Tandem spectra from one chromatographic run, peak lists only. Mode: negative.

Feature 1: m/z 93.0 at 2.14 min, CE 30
59.6 : 98
61.2 : 120
67.8 : 108
89.9 : 117
93.0 : 1000
93.0 : 210

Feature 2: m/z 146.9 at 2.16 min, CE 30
59.0 : 98
59.4 : 85
62.0 : 1000
65.8 : 73
69.0 : 242
79.4 : 82
87.9 : 138
90.9 : 105
102.9 : 224
147.0 : 212

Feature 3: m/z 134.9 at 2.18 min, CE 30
54.6 : 23
61.6 : 20
67.6 : 23
112.1 : 22
132.0 : 23
134.9 : 1000

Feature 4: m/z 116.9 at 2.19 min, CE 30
51.4 : 27
64.3 : 26
71.2 : 27
73.0 : 67
73.1 : 25
95.6 : 24
99.9 : 288
116.9 : 1000
117.0 : 28

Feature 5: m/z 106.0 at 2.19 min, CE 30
51.1 : 132
56.5 : 122
64.0 : 172
65.0 : 472
75.0 : 140
93.9 : 126
95.3 : 135
101.2 : 131
106.0 : 1000

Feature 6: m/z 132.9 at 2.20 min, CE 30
54.9 : 24
58.0 : 26
80.8 : 28
89.3 : 25
89.3 : 26
132.9 : 1000

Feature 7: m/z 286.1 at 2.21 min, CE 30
60.7 : 48
62.9 : 56
71.0 : 76
72.5 : 58
75.1 : 57
88.0 : 748
95.8 : 59
146.1 : 361
173.3 : 58
210.3 : 116
218.1 : 1000
226.1 : 80

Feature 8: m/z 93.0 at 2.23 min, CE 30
57.9 : 112
65.0 : 96
66.0 : 91
66.6 : 93
67.7 : 107
70.3 : 117
93.0 : 1000
93.0 : 160

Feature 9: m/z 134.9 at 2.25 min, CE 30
68.4 : 30
74.1 : 27
79.2 : 28
134.9 : 1000

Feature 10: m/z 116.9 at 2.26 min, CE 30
65.0 : 47
73.0 : 79
78.2 : 46
78.8 : 45
80.0 : 54
99.9 : 262
116.9 : 1000

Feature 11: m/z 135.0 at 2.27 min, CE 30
64.8 : 30
72.9 : 32
83.0 : 39
84.2 : 29
89.3 : 33
103.0 : 34
134.9 : 1000

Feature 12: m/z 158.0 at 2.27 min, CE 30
50.5 : 46
53.1 : 43
57.3 : 50
62.3 : 46
68.5 : 49
80.4 : 46
87.0 : 60
99.9 : 48
130.0 : 1000
131.0 : 311
158.0 : 94

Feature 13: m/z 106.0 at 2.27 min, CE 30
65.0 : 1000
100.2 : 396
106.0 : 993

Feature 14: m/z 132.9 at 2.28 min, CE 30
52.5 : 36
56.2 : 43
56.5 : 37
62.2 : 33
63.6 : 38
88.4 : 44
89.0 : 44
111.1 : 38
111.2 : 43
111.5 : 39
111.8 : 38
132.9 : 1000

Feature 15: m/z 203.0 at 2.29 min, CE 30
51.0 : 52
55.5 : 37
88.7 : 39
107.0 : 46
117.0 : 128
129.0 : 447
130.0 : 318
131.0 : 38
155.0 : 72
157.0 : 1000
158.0 : 618
183.0 : 140
203.0 : 105
203.0 : 114

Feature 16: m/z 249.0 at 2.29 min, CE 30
51.9 : 163
54.4 : 167
56.0 : 152
132.1 : 188
175.0 : 532
194.0 : 197
203.0 : 1000
209.0 : 203
211.0 : 283
221.0 : 909
229.0 : 544
240.0 : 197
249.0 : 641

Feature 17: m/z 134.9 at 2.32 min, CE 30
51.4 : 29
56.2 : 34
128.4 : 41
134.9 : 1000

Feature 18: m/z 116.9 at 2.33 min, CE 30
57.1 : 49
73.0 : 82
99.9 : 253
116.9 : 1000
117.0 : 74

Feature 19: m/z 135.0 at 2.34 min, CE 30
59.9 : 40
60.5 : 31
65.2 : 31
86.7 : 35
134.9 : 1000

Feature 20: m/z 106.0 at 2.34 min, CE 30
62.8 : 61
64.0 : 162
65.0 : 347
73.7 : 68
77.6 : 70
106.0 : 1000

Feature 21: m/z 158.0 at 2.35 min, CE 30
76.7 : 43
105.0 : 55
130.0 : 1000
131.0 : 287
143.9 : 49
158.0 : 108

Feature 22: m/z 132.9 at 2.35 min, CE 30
63.0 : 32
90.4 : 40
103.4 : 34
132.9 : 1000
133.0 : 52

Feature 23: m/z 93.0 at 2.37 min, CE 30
53.9 : 98
55.6 : 108
67.0 : 101
70.1 : 104
70.4 : 118
81.6 : 123
93.0 : 1000
93.0 : 194
93.0 : 190

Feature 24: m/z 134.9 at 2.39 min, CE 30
68.8 : 33
134.9 : 1000

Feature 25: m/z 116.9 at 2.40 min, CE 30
60.3 : 48
68.2 : 50
70.5 : 57
73.0 : 63
96.1 : 49
99.9 : 301
116.9 : 1000
117.0 : 69

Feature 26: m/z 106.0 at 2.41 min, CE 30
65.0 : 640
91.7 : 395
106.0 : 1000

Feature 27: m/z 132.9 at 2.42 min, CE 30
56.6 : 28
61.5 : 27
64.9 : 27
70.1 : 26
79.9 : 28
82.8 : 31
93.0 : 32
108.0 : 32
132.9 : 1000

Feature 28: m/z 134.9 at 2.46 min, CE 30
55.0 : 27
55.3 : 24
62.2 : 28
65.1 : 26
67.0 : 27
74.3 : 23
81.4 : 25
92.4 : 28
98.5 : 24
100.4 : 27
104.4 : 23
106.8 : 27
129.1 : 27
134.9 : 1000

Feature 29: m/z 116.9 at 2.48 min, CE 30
50.6 : 39
57.1 : 33
62.6 : 39
69.4 : 34
73.0 : 47
91.1 : 39
99.9 : 257
116.9 : 1000

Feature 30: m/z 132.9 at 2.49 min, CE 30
50.3 : 20
51.1 : 26
55.7 : 24
132.9 : 1000

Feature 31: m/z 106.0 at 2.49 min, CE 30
65.0 : 516
66.4 : 261
66.9 : 210
83.5 : 240
90.7 : 208
90.8 : 204
106.0 : 1000

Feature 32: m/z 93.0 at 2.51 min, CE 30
51.6 : 114
65.9 : 119
93.0 : 1000
93.0 : 159

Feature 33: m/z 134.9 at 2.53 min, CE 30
56.1 : 27
88.0 : 21
95.0 : 22
114.6 : 25
134.9 : 1000

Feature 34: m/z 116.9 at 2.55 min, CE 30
65.8 : 34
72.1 : 27
74.2 : 31
80.9 : 29
99.9 : 268
116.9 : 1000
117.0 : 45

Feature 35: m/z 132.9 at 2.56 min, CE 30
73.3 : 26
75.3 : 26
83.5 : 26
93.7 : 31
132.9 : 1000

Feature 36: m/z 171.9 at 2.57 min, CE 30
54.9 : 77
63.7 : 72
99.9 : 1000
102.3 : 99
115.9 : 863
128.0 : 208
145.6 : 74
171.9 : 586

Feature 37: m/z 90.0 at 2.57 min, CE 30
50.5 : 81
51.2 : 79
90.0 : 777
90.0 : 1000

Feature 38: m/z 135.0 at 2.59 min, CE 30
58.4 : 21
67.0 : 29
68.1 : 29
80.6 : 23
115.0 : 329
134.9 : 1000
135.0 : 28

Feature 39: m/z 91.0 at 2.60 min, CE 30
91.0 : 1000
91.5 : 105

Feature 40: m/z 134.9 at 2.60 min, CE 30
60.1 : 20
62.3 : 22
67.0 : 30
68.2 : 25
69.6 : 24
72.2 : 22
77.1 : 24
83.8 : 21
115.0 : 370
134.9 : 1000
134.9 : 25

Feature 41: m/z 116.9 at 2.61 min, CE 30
62.0 : 34
73.0 : 32
99.8 : 32
99.9 : 243
116.9 : 1000
117.0 : 44

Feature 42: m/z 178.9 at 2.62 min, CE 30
59.7 : 77
61.1 : 79
87.0 : 138
93.0 : 175
106.9 : 384
122.9 : 1000
131.0 : 96
178.9 : 648
179.0 : 347
179.0 : 128

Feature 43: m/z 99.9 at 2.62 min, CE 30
62.1 : 169
76.1 : 192
90.3 : 228
99.9 : 1000

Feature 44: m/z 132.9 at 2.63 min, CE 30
56.1 : 20
73.8 : 25
91.3 : 21
100.2 : 25
102.4 : 22
105.8 : 25
115.9 : 25
132.9 : 1000

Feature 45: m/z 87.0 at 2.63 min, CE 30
50.3 : 390
83.7 : 535
87.0 : 1000

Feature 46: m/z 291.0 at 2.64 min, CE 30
54.7 : 208
64.2 : 222
71.6 : 192
126.5 : 199
147.7 : 219
157.3 : 208
178.9 : 495
187.0 : 891
201.0 : 234
207.0 : 279
242.9 : 217
251.0 : 372
291.0 : 1000

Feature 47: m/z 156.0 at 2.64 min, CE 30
57.9 : 19
76.0 : 21
89.0 : 172
99.9 : 1000
100.9 : 41
115.9 : 128
121.3 : 21
128.0 : 29
156.0 : 30

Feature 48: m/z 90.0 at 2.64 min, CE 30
55.0 : 12
62.9 : 13
72.0 : 49
88.0 : 30
90.0 : 1000

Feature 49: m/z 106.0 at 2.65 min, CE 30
60.2 : 494
65.0 : 754
89.9 : 442
96.9 : 423
106.0 : 1000

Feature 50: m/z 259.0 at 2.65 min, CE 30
56.3 : 308
61.1 : 276
69.3 : 311
80.5 : 316
99.7 : 288
136.8 : 294
155.0 : 715
175.0 : 993
193.1 : 315
209.3 : 666
221.1 : 363
231.0 : 437
239.0 : 1000
259.0 : 956

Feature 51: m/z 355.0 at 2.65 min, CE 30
51.4 : 493
107.1 : 624
109.8 : 518
118.5 : 514
231.0 : 1000
251.0 : 643
256.8 : 561
267.0 : 540
295.0 : 706
315.0 : 493
355.0 : 966

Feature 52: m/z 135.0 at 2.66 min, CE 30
67.0 : 29
76.7 : 21
81.0 : 21
85.0 : 28
115.0 : 308
134.9 : 1000

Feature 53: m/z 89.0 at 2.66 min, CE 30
67.1 : 6
71.0 : 55
87.0 : 36
89.0 : 1000

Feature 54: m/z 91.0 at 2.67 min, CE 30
59.6 : 56
71.6 : 56
81.4 : 62
91.0 : 1000

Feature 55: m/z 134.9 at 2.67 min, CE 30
53.9 : 26
58.0 : 25
103.3 : 24
115.0 : 324
134.9 : 1000

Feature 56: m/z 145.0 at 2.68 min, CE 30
87.9 : 728
95.5 : 704
105.0 : 1000

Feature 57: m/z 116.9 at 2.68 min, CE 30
66.7 : 34
71.6 : 34
73.0 : 55
76.7 : 34
97.0 : 33
99.9 : 327
116.9 : 1000

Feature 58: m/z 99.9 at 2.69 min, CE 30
56.7 : 195
61.9 : 172
66.6 : 185
99.9 : 1000

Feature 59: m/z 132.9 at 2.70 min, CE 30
65.5 : 40
68.1 : 36
73.9 : 39
77.0 : 40
132.9 : 1000

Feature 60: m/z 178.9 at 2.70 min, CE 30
61.7 : 23
78.9 : 90
79.1 : 22
80.9 : 106
93.0 : 51
98.7 : 24
106.9 : 91
122.9 : 252
131.0 : 26
132.9 : 23
178.8 : 1000
178.9 : 176
179.0 : 77
179.0 : 22

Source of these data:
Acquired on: Thermo Q Exactive HF hybrid Orbitrap
Study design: HEK293T cells transfected with GFP or SCCPDH-Myc were treated with DMSO or the CF corrector VX-445 to probe the off-target SCCPDH. Untargeted metabolomics tests whether SCCPDH overexpression alters amino acid metabolism and whether VX-445 gives opposite changes.
Run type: pooled QC
Run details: material: HEK cells; chromatography: HILIC; XBridge BEH Amide (100 x 2.1mm,2.5um)
Title: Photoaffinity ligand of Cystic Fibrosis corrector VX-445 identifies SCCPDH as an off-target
